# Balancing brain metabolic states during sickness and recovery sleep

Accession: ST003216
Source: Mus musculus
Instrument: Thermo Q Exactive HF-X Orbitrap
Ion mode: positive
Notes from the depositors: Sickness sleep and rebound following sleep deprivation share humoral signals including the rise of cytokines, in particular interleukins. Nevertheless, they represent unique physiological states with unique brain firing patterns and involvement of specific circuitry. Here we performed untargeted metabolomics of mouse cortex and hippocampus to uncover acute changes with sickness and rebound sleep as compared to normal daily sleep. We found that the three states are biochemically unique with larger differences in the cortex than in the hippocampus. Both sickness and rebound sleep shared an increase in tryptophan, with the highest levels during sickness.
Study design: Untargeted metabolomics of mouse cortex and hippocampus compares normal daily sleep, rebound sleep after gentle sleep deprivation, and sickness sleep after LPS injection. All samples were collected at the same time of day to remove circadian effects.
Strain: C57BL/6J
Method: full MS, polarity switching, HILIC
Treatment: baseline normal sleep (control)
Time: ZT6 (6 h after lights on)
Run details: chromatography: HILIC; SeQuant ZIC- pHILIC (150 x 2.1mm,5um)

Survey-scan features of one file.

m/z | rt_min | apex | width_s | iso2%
447.346 | 2.60 | 1.6e5 | 36 | -
148.060 | 2.60 | 1.2e5 | 8 | -
302.196 | 2.62 | 1.3e6 | 15 | -
73.065 | 2.62 | 3.0e5 | 46 | -
192.181 | 2.62 | 1.4e5 | 12 | -
130.065 | 2.64 | 1.8e5 | 33 | -
128.953 | 2.66 | 2.3e5 | 19 | -
144.927 | 2.66 | 1.4e5 | 14 | -
204.124 | 2.68 | 5.2e5 | 12 | -
134.071 | 2.68 | 4.9e5 | 25 | -
114.102 | 2.68 | 4.3e5 | 7 | -
193.108 | 2.68 | 3.5e5 | 19 | -
229.119 | 2.68 | 3.4e5 | 17 | -
215.104 | 2.68 | 3.4e5 | 15 | -
156.077 | 2.68 | 2.8e5 | 20 | -
147.066 | 2.68 | 2.8e5 | 9 | -
192.088 | 2.68 | 2.3e5 | 16 | -
177.077 | 2.68 | 1.9e5 | 16 | -
205.108 | 2.68 | 1.8e5 | 17 | -
257.149 | 2.68 | 1.8e5 | 37 | -
271.166 | 2.68 | 1.4e5 | 25 | -
151.087 | 2.68 | 1.4e5 | 12 | -
130.123 | 2.68 | 1.3e5 | 19 | -
328.256 | 2.70 | 3.7e5 | 55 | -
153.077 | 2.70 | 2.7e5 | 18 | -
185.117 | 2.70 | 1.4e5 | 51 | -
902.816 | 2.71 | 3.1e5 | 55 | -
180.982 | 2.71 | 2.2e5 | 23 | -
680.479 | 2.71 | 1.6e5 | 40 | -
254.139 | 2.71 | 1.2e5 | 19 | -
81.045 | 2.73 | 1.1e6 | 18 | -
86.060 | 2.73 | 1.0e6 | 43 | -
165.077 | 2.73 | 4.9e5 | 17 | -
256.130 | 2.73 | 2.3e5 | 19 | -
139.988 | 2.73 | 2.1e5 | 21 | -
141.102 | 2.73 | 1.8e5 | 18 | -
243.135 | 2.73 | 1.7e5 | 16 | -
128.095 | 2.73 | 1.7e5 | 23 | -
202.195 | 2.73 | 1.5e5 | 26 | -
123.075 | 2.73 | 1.4e5 | 16 | -
339.289 | 2.73 | 1.2e5 | 9 | -
135.101 | 2.75 | 3.1e6 | 36 | -
102.091 | 2.75 | 3.1e6 | 20 | -
202.156 | 2.75 | 7.5e5 | 5 | -
168.123 | 2.75 | 5.5e5 | 16 | -
124.076 | 2.75 | 3.9e5 | 9 | -
179.129 | 2.75 | 3.8e5 | 19 | -
213.113 | 2.75 | 3.2e5 | 16 | -
129.066 | 2.75 | 3.1e5 | 17 | -
144.077 | 2.75 | 3.0e5 | 19 | -
155.093 | 2.75 | 2.9e5 | 20 | -
272.150 | 2.75 | 2.2e5 | 28 | -
98.060 | 2.75 | 2.0e5 | 21 | -
209.013 | 2.75 | 2.0e5 | 18 | -
304.105 | 2.75 | 1.9e5 | 10 | -
117.102 | 2.75 | 1.5e5 | 14 | -
241.058 | 2.75 | 1.3e5 | 8 | -
153.113 | 2.77 | 2.4e6 | 22 | -
103.087 | 2.77 | 1.3e6 | 25 | -
128.118 | 2.77 | 1.1e6 | 7 | -
127.087 | 2.77 | 9.5e5 | 28 | -
95.060 | 2.77 | 9.5e5 | 22 | -
76.039 | 2.77 | 9.3e5 | 8 | -
202.185 | 2.77 | 8.1e5 | 17 | -
202.202 | 2.77 | 7.6e5 | 6 | -
119.081 | 2.77 | 4.5e5 | 17 | -
82.065 | 2.77 | 3.5e5 | 26 | -
86.084 | 2.77 | 3.1e5 | 16 | -
149.117 | 2.77 | 2.9e5 | 68 | -
183.124 | 2.77 | 2.8e5 | 19 | -
183.088 | 2.77 | 2.7e5 | 11 | -
156.124 | 2.77 | 2.4e5 | 17 | -
162.102 | 2.77 | 2.2e5 | 19 | -
191.129 | 2.77 | 2.1e5 | 15 | -
169.145 | 2.77 | 2.1e5 | 16 | -
144.113 | 2.77 | 2.0e5 | 20 | -
72.044 | 2.77 | 1.8e5 | 18 | -
218.103 | 2.77 | 1.7e5 | 15 | -
142.134 | 2.77 | 1.6e5 | 9 | -
168.077 | 2.77 | 1.5e5 | 16 | -
191.104 | 2.77 | 1.5e5 | 12 | -
121.086 | 2.77 | 1.4e5 | 42 | -
87.092 | 2.79 | 2.5e6 | 15 | -
138.103 | 2.79 | 1.5e6 | 19 | -
167.129 | 2.79 | 7.0e5 | 16 | -
114.102 | 2.79 | 6.4e5 | 8 | -
545.460 | 2.79 | 5.9e5 | 140 | -
152.118 | 2.79 | 4.3e5 | 16 | -
344.227 | 2.79 | 1.5e5 | 38 | -
165.091 | 2.79 | 1.3e5 | 35 | -
111.092 | 2.81 | 2.9e6 | 8 | -
202.183 | 2.81 | 2.5e6 | 3 | -
113.071 | 2.81 | 2.3e6 | 25 | -
140.118 | 2.81 | 5.9e5 | 16 | -
117.066 | 2.81 | 5.8e5 | 25 | -
100.063 | 2.81 | 5.7e5 | 17 | -
178.986 | 2.81 | 5.4e5 | 28 | -
383.315 | 2.81 | 4.8e5 | 71 | -
155.129 | 2.81 | 4.5e5 | 15 | -
150.066 | 2.81 | 3.7e5 | 33 | -
96.056 | 2.81 | 3.6e5 | 16 | -
167.101 | 2.81 | 2.5e5 | 19 | -
154.990 | 2.81 | 2.5e5 | 18 | -
143.081 | 2.81 | 2.4e5 | 25 | -
181.145 | 2.81 | 2.2e5 | 14 | -
648.461 | 2.81 | 2.2e5 | 38 | -
197.103 | 2.81 | 1.9e5 | 14 | -
166.117 | 2.81 | 1.8e5 | 23 | -
194.997 | 2.81 | 1.8e5 | 24 | -
319.166 | 2.81 | 1.5e5 | 29 | -
383.217 | 2.83 | 3.5e5 | 62 | -
221.170 | 2.83 | 2.8e5 | 10 | -
191.164 | 2.83 | 2.6e5 | 64 | -
97.065 | 2.83 | 2.2e5 | 17 | -
212.071 | 2.83 | 1.4e5 | 9 | -
208.108 | 2.85 | 4.9e5 | 42 | -
119.090 | 2.85 | 2.7e5 | 36 | -
116.082 | 2.85 | 2.4e5 | 17 | -
194.104 | 2.85 | 2.3e5 | 16 | -
272.185 | 2.85 | 1.9e5 | 16 | -
151.098 | 2.86 | 3.1e6 | 12 | -
178.109 | 2.86 | 1.1e6 | 20 | -
192.124 | 2.86 | 7.7e5 | 18 | -
202.109 | 2.86 | 5.4e5 | 11 | -
231.135 | 2.86 | 3.4e5 | 17 | -
206.140 | 2.86 | 3.3e5 | 17 | -
191.086 | 2.86 | 3.0e5 | 29 | -
212.149 | 2.86 | 2.2e5 | 24 | -
142.061 | 2.86 | 1.9e5 | 23 | -
340.259 | 2.86 | 1.9e5 | 13 | -
142.086 | 2.86 | 1.7e5 | 27 | -
127.098 | 2.86 | 1.7e5 | 16 | -
139.123 | 2.86 | 1.5e5 | 28 | -
165.113 | 2.88 | 2.5e6 | 22 | -
139.098 | 2.88 | 1.2e6 | 17 | -
176.093 | 2.88 | 9.8e5 | 18 | -
109.076 | 2.88 | 9.8e5 | 24 | -
230.140 | 2.88 | 8.8e5 | 31 | -
130.097 | 2.88 | 4.9e5 | 27 | -
129.102 | 2.88 | 4.3e5 | 24 | -
217.119 | 2.88 | 4.2e5 | 19 | -
141.077 | 2.88 | 2.7e5 | 19 | -
122.060 | 2.88 | 2.4e5 | 35 | -
139.087 | 2.88 | 2.3e5 | 16 | -
113.096 | 2.88 | 2.1e5 | 29 | -
170.092 | 2.88 | 1.9e5 | 21 | -
141.113 | 2.88 | 1.9e5 | 19 | -
166.097 | 2.90 | 2.9e6 | 27 | -
516.425 | 2.90 | 2.8e6 | 54 | -
210.079 | 2.90 | 2.1e6 | 4 | -
136.022 | 2.90 | 1.9e6 | 28 | -
207.124 | 2.90 | 1.7e6 | 36 | -
193.133 | 2.90 | 9.5e5 | 29 | -
313.175 | 2.90 | 6.9e5 | 28 | -
89.071 | 2.90 | 6.6e5 | 24 | -
260.128 | 2.90 | 3.9e5 | 10 | -
365.207 | 2.90 | 2.9e5 | 25 | -
256.175 | 2.90 | 2.6e5 | 34 | -
101.035 | 2.92 | 2.0e6 | 18 | -
106.086 | 2.92 | 1.9e6 | 9 | -
99.092 | 2.92 | 9.7e5 | 16 | -
306.181 | 2.92 | 6.9e5 | 10 | -
256.165 | 2.92 | 6.2e5 | 20 | -
94.065 | 2.92 | 5.8e5 | 24 | -
647.458 | 2.92 | 5.2e5 | 71 | -
193.002 | 2.92 | 5.0e5 | 28 | -
310.222 | 2.92 | 4.4e5 | 7 | -
453.343 | 2.92 | 4.1e5 | 7 | -
300.201 | 2.92 | 3.1e5 | 32 | -
71.060 | 2.92 | 3.1e5 | 8 | -
112.076 | 2.92 | 2.7e5 | 16 | -
75.055 | 2.92 | 2.6e5 | 11 | -
164.971 | 2.92 | 2.1e5 | 24 | -
310.177 | 2.94 | 3.0e6 | 4 | -
151.098 | 2.94 | 3.0e6 | 3 | -
378.071 | 2.94 | 2.7e6 | 6 | -
137.082 | 2.94 | 2.7e6 | 18 | -
136.087 | 2.94 | 2.6e6 | 17 | -
163.098 | 2.94 | 1.9e6 | 11 | -
203.018 | 2.94 | 1.6e6 | 6 | -
149.082 | 2.94 | 1.3e6 | 18 | -
228.123 | 2.94 | 1.3e6 | 6 | -
125.084 | 2.94 | 1.0e6 | 10 | -
150.103 | 2.94 | 1.0e6 | 9 | -
107.060 | 2.94 | 9.3e5 | 9 | -
201.346 | 2.94 | 9.0e5 | 9 | -
142.097 | 2.94 | 8.7e5 | 20 | -
246.187 | 2.94 | 8.6e5 | 7 | -
115.087 | 2.94 | 8.5e5 | 24 | -
148.087 | 2.94 | 8.5e5 | 9 | -
177.113 | 2.94 | 7.4e5 | 17 | -
81.070 | 2.94 | 6.7e5 | 4 | -
161.082 | 2.94 | 6.1e5 | 11 | -
374.193 | 2.94 | 5.5e5 | 4 | -
208.119 | 2.94 | 5.4e5 | 17 | -
100.087 | 2.94 | 5.4e5 | 18 | -
99.075 | 2.94 | 5.3e5 | 4 | -
135.066 | 2.94 | 5.3e5 | 18 | -
188.093 | 2.94 | 5.3e5 | 22 | -
189.113 | 2.94 | 5.0e5 | 20 | -
85.040 | 2.94 | 4.9e5 | 4 | -
194.140 | 2.94 | 4.8e5 | 19 | -
190.097 | 2.94 | 4.4e5 | 18 | -
125.107 | 2.94 | 3.9e5 | 9 | -
167.082 | 2.94 | 3.5e5 | 10 | -
119.060 | 2.94 | 3.4e5 | 8 | -
387.141 | 2.96 | 2.7e6 | 3 | -
305.159 | 2.96 | 2.2e6 | 3 | -
170.117 | 2.96 | 1.8e6 | 3 | -
184.170 | 2.96 | 1.7e6 | 6 | -
299.089 | 2.96 | 1.5e6 | 3 | -
203.159 | 2.96 | 1.4e6 | 4 | -
123.055 | 2.96 | 1.3e6 | 6 | -
142.122 | 2.96 | 1.2e6 | 6 | -
220.118 | 2.96 | 7.1e5 | 10 | -
153.091 | 2.96 | 4.4e5 | 7 | -
113.060 | 2.96 | 4.1e5 | 15 | -
244.227 | 2.96 | 3.6e5 | 8 | -
73.076 | 2.98 | 2.5e6 | 4 | -
84.056 | 2.98 | 2.2e6 | 18 | -
140.082 | 2.98 | 1.9e6 | 18 | -
147.065 | 2.98 | 1.7e6 | 6 | -
87.055 | 2.98 | 1.1e6 | 19 | -
126.066 | 2.98 | 1.1e6 | 6 | -
204.123 | 2.98 | 1.0e6 | 7 | -
188.128 | 2.98 | 9.9e5 | 8 | -
172.097 | 2.98 | 9.7e5 | 8 | -
123.066 | 2.98 | 9.7e5 | 7 | -
128.082 | 2.98 | 9.2e5 | 6 | -
167.093 | 2.98 | 9.1e5 | 10 | -
179.093 | 2.98 | 9.0e5 | 19 | -
183.042 | 2.98 | 8.7e5 | 3 | -
102.066 | 2.98 | 7.8e5 | 7 | -
164.093 | 2.98 | 7.7e5 | 19 | -
154.097 | 2.98 | 7.4e5 | 22 | -
231.123 | 2.98 | 6.6e5 | 10 | -
138.066 | 2.98 | 6.6e5 | 24 | -
111.055 | 2.98 | 6.4e5 | 20 | -
152.082 | 2.98 | 6.0e5 | 19 | -
214.144 | 2.98 | 5.9e5 | 3 | -
181.108 | 2.98 | 5.2e5 | 22 | -
169.108 | 2.98 | 5.1e5 | 7 | -
175.098 | 2.98 | 5.0e5 | 12 | -
112.050 | 2.98 | 4.8e5 | 17 | -
108.056 | 2.98 | 4.6e5 | 11 | -
100.050 | 2.98 | 4.5e5 | 23 | -
128.071 | 2.98 | 4.4e5 | 7 | -
168.113 | 2.98 | 4.3e5 | 9 | -
200.164 | 2.98 | 4.0e5 | 15 | -
206.104 | 2.98 | 3.8e5 | 25 | -
139.075 | 2.98 | 2.7e5 | 12 | -
130.061 | 2.98 | 2.3e5 | 25 | -
97.040 | 2.98 | 2.3e5 | 7 | -
202.163 | 3.00 | 8.5e5 | 11 | -
165.077 | 3.00 | 7.5e5 | 3 | -
217.119 | 3.00 | 5.8e5 | 3 | -
191.093 | 3.00 | 5.3e5 | 5 | -
150.077 | 3.00 | 3.3e5 | 13 | -
164.082 | 3.00 | 3.2e5 | 11 | -
99.066 | 3.00 | 2.9e5 | 12 | -
129.066 | 3.00 | 2.4e5 | 7 | -
134.081 | 3.00 | 2.4e5 | 10 | -
142.086 | 3.00 | 2.1e5 | 208 | -
135.080 | 3.00 | 2.0e5 | 9 | -
114.055 | 3.00 | 2.0e5 | 8 | -
356.287 | 3.01 | 3.3e5 | 114 | -
451.318 | 3.01 | 1.5e5 | 11 | -
602.462 | 3.03 | 2.1e5 | 13 | -
196.118 | 3.05 | 1.5e6 | 7 | -
315.158 | 3.05 | 3.2e5 | 88 | -
87.044 | 3.05 | 1.8e5 | 26 | -
272.150 | 3.05 | 1.5e5 | 11 | -
156.991 | 3.05 | 1.3e5 | 41 | -
573.491 | 3.05 | 1.2e5 | 93 | -
212.119 | 3.07 | 3.0e5 | 7 | -
648.461 | 3.07 | 1.8e5 | 55 | -
256.263 | 3.07 | 1.6e5 | 25 | -
122.081 | 3.09 | 1.8e6 | 14 | -
209.128 | 3.09 | 3.3e5 | 9 | -
212.070 | 3.09 | 3.1e5 | 9 | -
225.131 | 3.09 | 1.6e5 | 9 | -
105.070 | 3.09 | 1.4e5 | 31 | -
716.474 | 3.09 | 1.3e5 | 15 | -
207.017 | 3.11 | 1.6e5 | 22 | -
518.432 | 3.11 | 1.3e5 | 86 | -
179.093 | 3.13 | 5.8e5 | 6 | -
176.093 | 3.13 | 3.8e5 | 10 | -
191.085 | 3.13 | 2.8e5 | 188 | -
174.077 | 3.13 | 2.0e5 | 9 | -
211.169 | 3.13 | 1.6e5 | 95 | -
212.121 | 3.17 | 3.1e5 | 11 | -
135.102 | 3.19 | 2.7e6 | 18 | -
212.089 | 3.19 | 4.3e5 | 9 | -
85.076 | 3.20 | 7.5e5 | 5 | -
191.164 | 3.20 | 2.5e5 | 99 | -
223.063 | 3.20 | 1.3e5 | 89 | -
341.305 | 3.22 | 1.6e5 | 25 | -
202.176 | 3.24 | 5.6e5 | 8 | -
664.456 | 3.24 | 1.8e5 | 89 | -
88.075 | 3.24 | 1.5e5 | 8 | -
133.101 | 3.24 | 1.4e5 | 104 | -
212.089 | 3.26 | 4.0e5 | 19 | -
630.493 | 3.26 | 1.2e5 | 83 | -
337.149 | 3.30 | 2.2e6 | 10 | -
355.159 | 3.30 | 1.8e6 | 10 | -
202.202 | 3.30 | 2.6e5 | 13 | -
377.141 | 3.30 | 2.4e5 | 11 | -
458.223 | 3.30 | 1.7e5 | 9 | -
165.127 | 3.30 | 1.3e5 | 90 | -
219.086 | 3.32 | 8.9e5 | 10 | -
372.186 | 3.32 | 4.9e5 | 10 | -
320.243 | 3.32 | 1.3e5 | 26 | -
253.180 | 3.32 | 1.3e5 | 74 | -
250.988 | 3.32 | 1.2e5 | 87 | -
85.076 | 3.34 | 2.2e6 | 3 | -
103.087 | 3.34 | 6.9e5 | 3 | -
76.039 | 3.34 | 3.7e5 | 8 | -
376.342 | 3.34 | 1.2e5 | 24 | -
69.070 | 3.34 | 1.2e5 | 75 | -
112.087 | 3.36 | 3.0e6 | 5 | -
140.082 | 3.36 | 3.0e6 | 5 | -
84.056 | 3.36 | 2.4e6 | 5 | -
124.097 | 3.36 | 1.8e6 | 244 | -
137.082 | 3.36 | 1.7e6 | 6 | -
97.076 | 3.36 | 1.2e6 | 5 | -
179.093 | 3.36 | 1.2e6 | 7 | -
86.060 | 3.36 | 1.1e6 | 57 | -
123.066 | 3.36 | 1.0e6 | 6 | -
110.071 | 3.36 | 9.2e5 | 5 | -
165.077 | 3.36 | 8.7e5 | 8 | -
128.082 | 3.36 | 8.5e5 | 7 | -
126.066 | 3.36 | 8.4e5 | 5 | -
122.071 | 3.36 | 8.4e5 | 5 | -
152.082 | 3.36 | 8.3e5 | 5 | -
89.071 | 3.36 | 8.1e5 | 5 | -
117.066 | 3.36 | 7.8e5 | 8 | -
154.097 | 3.36 | 7.6e5 | 8 | -
156.077 | 3.36 | 7.5e5 | 6 | -
136.087 | 3.36 | 7.3e5 | 5 | -
141.077 | 3.36 | 6.8e5 | 9 | -
151.098 | 3.36 | 6.6e5 | 10 | -
102.066 | 3.36 | 6.3e5 | 5 | -
167.093 | 3.36 | 5.5e5 | 5 | -
149.082 | 3.36 | 5.4e5 | 7 | -
145.097 | 3.36 | 5.4e5 | 8 | -
87.055 | 3.36 | 4.8e5 | 5 | -
139.098 | 3.36 | 4.7e5 | 7 | -
115.087 | 3.36 | 4.2e5 | 8 | -
100.039 | 3.36 | 4.1e5 | 5 | -
153.077 | 3.36 | 4.1e5 | 7 | -
130.097 | 3.36 | 3.7e5 | 8 | -
129.066 | 3.36 | 3.6e5 | 5 | -
176.093 | 3.36 | 3.5e5 | 8 | -
191.093 | 3.36 | 3.2e5 | 8 | -
100.050 | 3.36 | 3.2e5 | 5 | -
131.081 | 3.36 | 2.9e5 | 8 | -
155.081 | 3.36 | 1.6e5 | 8 | -
115.050 | 3.36 | 1.5e5 | 22 | -
313.983 | 3.38 | 1.5e5 | 80 | -
205.086 | 3.38 | 1.3e5 | 98 | -
217.082 | 3.39 | 1.4e5 | 217 | -
150.112 | 3.41 | 3.7e5 | 21 | -
212.070 | 3.41 | 3.3e5 | 25 | -
212.104 | 3.43 | 1.7e5 | 40 | -
122.081 | 3.45 | 1.4e6 | 31 | -
209.154 | 3.45 | 1.2e5 | 166 | -
98.071 | 3.47 | 1.5e6 | 9 | -
172.206 | 3.47 | 1.2e6 | 14 | -
103.087 | 3.47 | 1.1e6 | 7 | -
110.071 | 3.47 | 8.6e5 | 5 | -
126.102 | 3.47 | 4.9e5 | 8 | -
396.081 | 3.51 | 3.2e5 | 17 | -
379.055 | 3.51 | 2.4e5 | 17 | -
170.092 | 3.53 | 1.7e5 | 9 | -
326.378 | 3.53 | 1.6e5 | 22 | -
253.128 | 3.66 | 3.5e5 | 13 | -
247.115 | 3.66 | 1.2e5 | 11 | -
99.080 | 3.68 | 1.2e5 | 29 | -
135.102 | 3.70 | 2.7e6 | 24 | -
98.071 | 3.70 | 1.5e6 | 8 | -
112.087 | 3.70 | 1.0e6 | 8 | -
110.071 | 3.70 | 7.3e5 | 8 | -
97.076 | 3.70 | 6.3e5 | 5 | -
122.071 | 3.70 | 6.2e5 | 8 | -
126.103 | 3.70 | 5.3e5 | 9 | -
111.092 | 3.70 | 4.0e5 | 9 | -
137.082 | 3.70 | 3.4e5 | 8 | -
163.098 | 3.70 | 3.3e5 | 6 | -
138.103 | 3.70 | 2.0e5 | 14 | -
142.098 | 3.70 | 1.6e5 | 7 | -
134.071 | 3.70 | 1.2e5 | 14 | -
189.112 | 3.70 | 1.2e5 | 21 | -
85.076 | 3.74 | 1.8e6 | 5 | -
103.087 | 3.74 | 4.6e5 | 6 | -
76.039 | 3.74 | 2.0e5 | 5 | -
81.045 | 3.74 | 1.9e5 | 10 | -
903.819 | 3.74 | 1.4e5 | 123 | -
115.050 | 3.74 | 1.4e5 | 8 | -
212.098 | 3.76 | 8.1e5 | 7 | -
252.107 | 3.76 | 3.9e5 | 15 | -
